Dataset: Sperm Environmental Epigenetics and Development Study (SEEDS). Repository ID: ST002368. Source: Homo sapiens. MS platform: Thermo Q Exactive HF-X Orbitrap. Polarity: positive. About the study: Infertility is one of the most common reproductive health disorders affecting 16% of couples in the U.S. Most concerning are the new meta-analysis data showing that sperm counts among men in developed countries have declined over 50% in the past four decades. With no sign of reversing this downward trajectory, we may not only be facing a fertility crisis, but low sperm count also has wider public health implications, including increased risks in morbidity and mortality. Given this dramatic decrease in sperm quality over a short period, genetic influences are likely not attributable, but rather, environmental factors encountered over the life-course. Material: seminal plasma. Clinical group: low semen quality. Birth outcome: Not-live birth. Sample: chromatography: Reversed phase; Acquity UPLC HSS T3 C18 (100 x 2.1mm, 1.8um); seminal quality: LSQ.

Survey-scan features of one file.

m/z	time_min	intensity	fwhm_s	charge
129.0174	1.10	6.4e6	10	-
151.0580	1.10	2.9e6	4	-
335.9774	1.10	2.2e6	5	-
447.7162	1.10	1.9e6	5	2
111.0065	1.10	1.2e6	13	-
215.1394	1.10	9.5e5	8	-
477.2195	1.10	8.7e5	7	-
142.0864	1.10	8.1e5	20	-
400.8462	1.12	1.3e7	3	3
247.1401	1.12	1.0e7	7	-
161.0102	1.12	6.7e6	6	-
131.0340	1.12	5.0e6	7	-
300.8864	1.12	4.9e6	3	-
231.0976	1.12	3.3e6	6	-
325.1430	1.12	2.3e6	5	-
216.0868	1.12	2.1e6	8	-
336.9853	1.12	2.0e6	7	-
447.9670	1.12	1.5e6	5	-
503.7259	1.12	1.5e6	7	-
196.0970	1.12	6.5e5	10	-
154.0864	1.12	6.2e5	7	-
189.0395	1.14	9.0e6	8	1
215.0097	1.14	8.2e6	5	-
125.0235	1.14	8.1e6	10	-
406.1456	1.14	7.6e6	8	-
131.0226	1.14	7.5e6	9	-
101.0234	1.14	5.4e6	10	-
207.0501	1.14	5.1e6	8	-
105.0184	1.14	5.1e6	9	-
119.0341	1.14	5.0e6	10	-
181.0721	1.14	4.4e6	8	-
161.0446	1.14	4.2e6	10	-
115.0027	1.14	4.1e6	9	-
301.1372	1.14	3.7e6	3	-
352.0631	1.14	2.9e6	7	-
250.0379	1.14	2.8e6	3	-
293.0979	1.14	2.7e6	10	-
75.0441	1.14	2.3e6	11	-
216.1229	1.14	1.7e6	7	-
394.9866	1.14	1.6e6	9	-
277.6139	1.14	1.3e6	5	-
306.0820	1.14	1.3e6	7	-
268.0662	1.14	1.3e6	9	-
347.9773	1.14	1.0e6	10	-
84.0207	1.14	9.2e5	5	-
234.0609	1.14	8.7e5	11	-
631.0079	1.14	8.4e5	9	-
102.1278	1.14	6.8e5	12	-
246.0973	1.14	6.4e5	6	-
199.0827	1.16	6.2e6	7	-
253.0666	1.16	6.1e6	9	-
291.0111	1.16	4.3e6	9	-
149.0333	1.16	4.0e6	9	-
310.1132	1.16	2.4e6	9	-
250.1285	1.16	1.8e6	6	-
215.0043	1.16	1.7e6	9	-
88.0111	1.16	1.5e6	8	-
214.9583	1.16	1.2e6	5	-
232.1182	1.16	1.0e6	7	-
163.0603	1.16	9.2e5	39	-
97.0649	1.16	5.0e5	31	-
170.0328	1.18	1.7e7	3	-
185.0307	1.18	1.1e7	5	-
247.1289	1.18	6.9e6	5	-
377.0576	1.18	4.8e6	5	-
615.0357	1.18	3.3e6	8	1
214.8189	1.18	2.0e6	7	-
140.0708	1.18	1.5e6	5	-
254.0869	1.18	4.4e5	6	-
472.6956	1.20	1.8e7	5	2
315.4659	1.20	1.4e7	5	3
423.0083	1.20	6.5e6	10	1
112.0394	1.20	2.0e6	6	-
190.0710	1.20	1.7e6	11	-
146.9174	1.20	5.3e5	6	-
276.1441	1.20	3.8e5	7	-
230.9902	1.21	1.2e7	9	1
139.0058	1.21	3.3e6	9	-
138.9994	1.21	2.9e6	8	-
199.0427	1.21	2.0e6	9	-
159.0176	1.21	1.8e6	9	-
310.0176	1.21	1.8e6	9	-
153.0184	1.21	1.3e6	6	-
282.0820	1.21	1.2e6	8	-
138.9976	1.21	1.1e6	9	-
223.6703	1.21	1.1e6	5	-
131.0249	1.21	1.0e6	9	-
188.1044	1.21	1.0e6	15	-
147.0238	1.21	9.0e5	5	-
420.9700	1.21	8.4e5	9	-
238.0923	1.21	7.1e5	9	-
214.2260	1.21	6.9e5	7	-
224.0765	1.21	6.9e5	7	-
70.0653	1.21	6.6e5	10	-
361.1652	1.21	5.7e5	5	-
252.0714	1.21	5.1e5	5	-
101.7590	1.21	5.1e5	7	-
142.0500	1.21	4.5e5	7	-
139.0390	1.21	4.5e5	15	-
309.0188	1.21	4.4e5	8	-
